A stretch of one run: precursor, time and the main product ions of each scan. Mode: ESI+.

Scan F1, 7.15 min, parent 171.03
Peak m/z:
78.9973,97.0078,102.0131,120.0237,130.0081,148.0187
RelativeIntensity:
12,79,4,47,59,100

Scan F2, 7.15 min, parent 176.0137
Peak m/z:
78.9973,97.0078,106.9921,125.0027,130.0080,138.0343,148.0187,158.0032,166.0293,176.0137
RelativeIntensity:
5,26,40,100,3,2,9,24,8,16

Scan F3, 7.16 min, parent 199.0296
Peak m/z:
78.9972,97.0076,106.9919,125.0025,130.0078,148.0185,158.0029,176.0134
RelativeIntensity:
5,20,46,100,2,4,46,24

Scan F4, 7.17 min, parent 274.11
Peak m/z:
154.9954,166.9955,168.9748,173.0061,174.9855,182.9904,190.0116,206.0064,251.0894
RelativeIntensity:
4,95,13,28,3,100,3,3,76

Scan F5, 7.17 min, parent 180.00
Peak m/z:
97.9915,116.0023,156.9872,173.0062,174.9852,174.9984,180.0033
RelativeIntensity:
7,9,100,3,62,12,4

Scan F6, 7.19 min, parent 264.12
Peak m/z:
154.9954,173.0061,178.9715,194.9664,222.9616,223.0945,235.9930,240.9720,241.1051,246.1096,254.0032,264.1210
RelativeIntensity:
4,31,14,3,100,3,4,25,26,2,3,13

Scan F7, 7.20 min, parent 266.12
Peak m/z:
156.9912,162.0912,168.9666,173.0058,175.0018,176.9807,182.0236,186.9774,193.0122,194.9658,196.9621,198.0177,214.9728,222.9619,224.9589,225.0910,231.1382,237.9889,242.9676,243.1009,248.1073,249.1488,261.0555,266.1169
RelativeIntensity:
6,3,3,5,100,5,4,5,13,3,64,11,64,9,25,5,2,3,29,58,7,5,3,57

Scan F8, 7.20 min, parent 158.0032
Peak m/z:
78.9972,97.0077,106.9920,125.0025,148.0185,158.0030
RelativeIntensity:
13,47,55,100,2,2

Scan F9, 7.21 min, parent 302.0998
Peak m/z:
166.9955,173.0056,176.9798,182.9904,184.9697,194.9904,261.0728,279.0840,302.1001
RelativeIntensity:
4,2,5,67,3,56,4,100,4

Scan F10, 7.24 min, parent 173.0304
Peak m/z:
97.0077,99.0033,122.0193,132.0037,145.0354,150.0143,173.0303
RelativeIntensity:
3,12,67,22,2,100,4

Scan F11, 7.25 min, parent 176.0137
Peak m/z:
78.9973,97.0077,106.9921,125.0026,130.0080,138.0343,148.0187,158.0031,166.0293,176.0136
RelativeIntensity:
5,26,39,100,3,2,9,23,8,15

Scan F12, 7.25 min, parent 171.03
Peak m/z:
78.9973,97.0078,102.0131,120.0238,130.0081,148.0187
RelativeIntensity:
11,77,3,46,58,100

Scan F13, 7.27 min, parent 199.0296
Peak m/z:
78.9972,97.0077,106.9920,125.0025,130.0078,148.0186,158.0030,176.0135
RelativeIntensity:
5,19,46,100,2,4,46,25

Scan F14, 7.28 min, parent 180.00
Peak m/z:
97.9913,116.0021,134.0128,156.9872,174.9852,174.9982,180.0029
RelativeIntensity:
7,9,2,100,76,13,3

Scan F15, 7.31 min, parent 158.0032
Peak m/z:
78.9972,97.0077,106.9920,125.0025,148.0186,158.0030
RelativeIntensity:
12,46,53,100,2,2

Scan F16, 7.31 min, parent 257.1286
Peak m/z:
91.0545,95.0856,105.0702,107.0860,109.0648,119.0858,120.0449,121.1018,150.0143,161.0968,169.0886,184.1126,186.1159,187.0871,197.0831,200.0940,201.1389,211.0873,212.1073,212.2020,213.0664,213.1038,214.1081,224.0959,227.0826,228.0895,228.9870,229.0985,229.1340,234.1034,239.1221,240.1026,241.0976,242.1056,252.0033,257.1296
RelativeIntensity:
3,2,2,3,3,3,2,3,7,3,3,9,3,2,6,12,8,3,22,3,7,4,6,3,4,42,3,37,61,3,5,9,11,65,3,100

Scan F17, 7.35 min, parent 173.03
Peak m/z:
97.0077,99.0033,122.0193,132.0037,145.0354,150.0143,173.0303
RelativeIntensity:
3,12,66,22,2,100,4

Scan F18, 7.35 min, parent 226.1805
Peak m/z:
79.0545,81.0702,83.0858,84.0810,85.0650,86.0602,93.0701,95.0857,96.0809,97.0650,97.1013,100.0758,107.0857,109.1014,110.0967,111.0807,114.0915,121.1014,123.1171,124.1123,125.0963,128.1072,131.0857,135.1171,138.1279,149.1327,156.1751,163.1485,173.1328,180.1750,181.1590,184.9695,190.1594,198.1855,208.1700,226.1807
RelativeIntensity:
5,27,24,2,2,3,11,23,3,7,17,6,19,5,5,7,5,18,3,8,4,3,5,5,6,2,2,36,9,79,12,3,4,10,8,100

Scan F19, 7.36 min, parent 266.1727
Peak m/z:
107.0862,168.9676,175.0018,178.9716,182.0897,186.9778,194.9667,196.9622,214.9728,222.9616,224.9565,242.9675,243.0606,243.0808,243.1015,249.1491,266.1729
RelativeIntensity:
1,1,2,1,1,2,1,19,19,3,9,8,1,1,1,1,100

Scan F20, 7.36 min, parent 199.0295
Peak m/z:
78.9972,97.0076,106.9919,125.0025,130.0078,148.0185,158.0029,176.0134
RelativeIntensity:
4,20,46,100,2,4,48,25

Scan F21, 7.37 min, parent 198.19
Peak m/z:
83.0857,88.1124,97.1014,106.9922,125.0028,126.9557,144.9661,156.9757,158.0035,163.1484,170.1543,174.9853,175.0180,179.9906,181.1594,194.9666
RelativeIntensity:
3,2,3,2,5,5,4,5,2,5,20,100,2,3,3,2

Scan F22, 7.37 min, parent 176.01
Peak m/z:
78.9973,97.0077,106.9921,125.0026,130.0080,138.0343,148.0187,158.0031,166.0293,176.0137
RelativeIntensity:
5,26,39,100,3,2,10,23,8,15

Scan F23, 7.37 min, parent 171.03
Peak m/z:
78.9973,97.0077,102.0131,120.0237,130.0081,148.0187
RelativeIntensity:
11,77,3,47,59,100

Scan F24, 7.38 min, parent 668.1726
Peak m/z:
109.0654,146.0974,147.1047,160.1128,170.0970,172.1123,173.1204,176.1078,184.1128,185.1196,194.1628,198.1282,200.1075,212.1433,214.1593,256.1699,297.2674,310.2170,382.0680,410.2350,436.2492,452.2446,496.5629,514.6201,538.1472,540.2602,564.1596,576.7239,580.1573,607.5847,608.1545,668.1729
RelativeIntensity:
1,1,5,1,1,1,1,4,3,4,1,5,2,7,22,26,1,4,2,5,12,19,1,1,3,9,4,1,8,1,1,100

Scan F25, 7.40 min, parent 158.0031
Peak m/z:
78.9972,97.0077,106.9920,125.0025,148.0185,158.0030
RelativeIntensity:
13,46,54,100,2,2

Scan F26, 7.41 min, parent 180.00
Peak m/z:
97.9915,116.0021,156.9872,174.9852,174.9982,180.0029
RelativeIntensity:
7,10,100,68,12,5

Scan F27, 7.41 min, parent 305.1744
Peak m/z:
107.0855,109.0651,135.0806,143.0858,145.1013,149.0964,157.1017,159.0806,159.1175,161.0962,163.0761,172.9559,173.0965,174.9531,187.1122,191.1074,195.1018,201.1280,205.1227,219.1387,226.9637,227.1440,227.9665,229.1228,237.9512,241.1590,245.1541,245.9417,247.1334,259.1696,269.1537,281.9405,287.1643,298.9472,299.9515,305.1742
RelativeIntensity:
4,5,4,4,4,5,4,4,5,5,4,4,100,5,5,6,8,16,8,5,5,10,5,13,9,5,32,5,10,8,7,3,16,5,16,32

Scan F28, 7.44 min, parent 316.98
Peak m/z:
81.0702,91.0541,93.0700,107.0857,111.0442,119.0855,121.0400,121.1012,122.0195,129.0105,133.1012,139.9854,145.1014,147.0811,157.1017,169.1012,172.9560,190.0624,215.1073,226.9634,243.1015,249.9782,252.9420,257.1544,261.1129,270.9521,271.1694,275.9577,293.9677,299.1642,316.9823
RelativeIntensity:
3,3,3,4,19,3,5,4,16,3,3,5,4,3,3,3,9,3,3,5,4,37,7,5,4,13,7,8,100,10,3

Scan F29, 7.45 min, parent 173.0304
Peak m/z:
97.0077,99.0033,122.0193,132.0037,145.0354,150.0143,173.0303
RelativeIntensity:
3,12,66,22,2,100,4

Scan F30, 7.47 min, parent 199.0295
Peak m/z:
78.9972,97.0076,106.9919,125.0025,130.0078,148.0185,158.0030,176.0135
RelativeIntensity:
4,19,46,100,3,4,46,24

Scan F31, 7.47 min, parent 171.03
Peak m/z:
78.9973,97.0078,102.0131,120.0237,130.0081,148.0187
RelativeIntensity:
11,78,3,48,59,100

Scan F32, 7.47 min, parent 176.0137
Peak m/z:
78.9973,97.0078,106.9921,125.0027,130.0080,138.0343,148.0187,158.0032,166.0293,176.0137
RelativeIntensity:
5,26,39,100,3,2,10,22,9,16

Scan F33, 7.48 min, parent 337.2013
Peak m/z:
81.0702,83.0493,95.0856,97.0287,107.0857,109.0647,119.0857,121.1013,123.0804,129.0546,131.0855,133.1013,135.0802,145.1014,147.0810,149.0961,151.0756,157.1017,159.0805,159.1172,161.0963,171.1168,175.1123,187.1121,189.1270,207.1382,235.1334,245.1537,273.1484,297.0921,301.1441,301.1798,305.1742,319.1535,319.1902,337.2007
RelativeIntensity:
8,6,7,29,8,7,8,8,7,7,9,6,7,9,6,6,31,7,6,6,7,8,10,6,11,15,84,8,9,10,6,7,10,11,9,100

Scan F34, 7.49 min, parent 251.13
Peak m/z:
166.9716,178.9715,194.9665,222.9616,240.9720
RelativeIntensity:
2,31,5,100,24

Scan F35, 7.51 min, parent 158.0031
Peak m/z:
78.9972,97.0076,106.9919,125.0025,148.0185,158.0029
RelativeIntensity:
13,47,56,100,2,2

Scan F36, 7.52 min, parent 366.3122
Peak m/z:
97.0650,109.1015,112.1123,119.0857,125.0962,154.1229,196.1704,307.0749,325.0858,331.1547,331.1918,343.1104,348.3014,349.1649,349.2039,349.2868,366.3128
RelativeIntensity:
14,4,2,4,4,100,8,2,4,3,6,7,4,6,4,4,94

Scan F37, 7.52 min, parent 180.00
Peak m/z:
97.9915,105.0337,116.0020,134.0128,156.9872,174.9850,174.9979,180.0027
RelativeIntensity:
8,18,11,2,100,63,13,3

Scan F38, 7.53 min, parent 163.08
Peak m/z:
95.0492,97.0078,105.0336,122.0194,138.0343,139.9865,140.0299
RelativeIntensity:
4,2,100,6,5,4,54

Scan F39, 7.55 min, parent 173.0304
Peak m/z:
97.0077,99.0033,122.0193,132.0036,145.0354,150.0143,173.0302
RelativeIntensity:
3,12,67,22,2,100,4

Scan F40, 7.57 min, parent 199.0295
Peak m/z:
78.9972,97.0076,106.9919,125.0025,130.0078,148.0185,158.0029,176.0134
RelativeIntensity:
4,19,46,100,2,4,46,25

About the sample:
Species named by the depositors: Pseudonitzschia
MS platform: Q-Exactive
Run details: setting: coastal seawater site; extract: unfiltered; material: coastal seawater dissolved organic matter
Title: Pseudonitzschia Metabolomes
Accession: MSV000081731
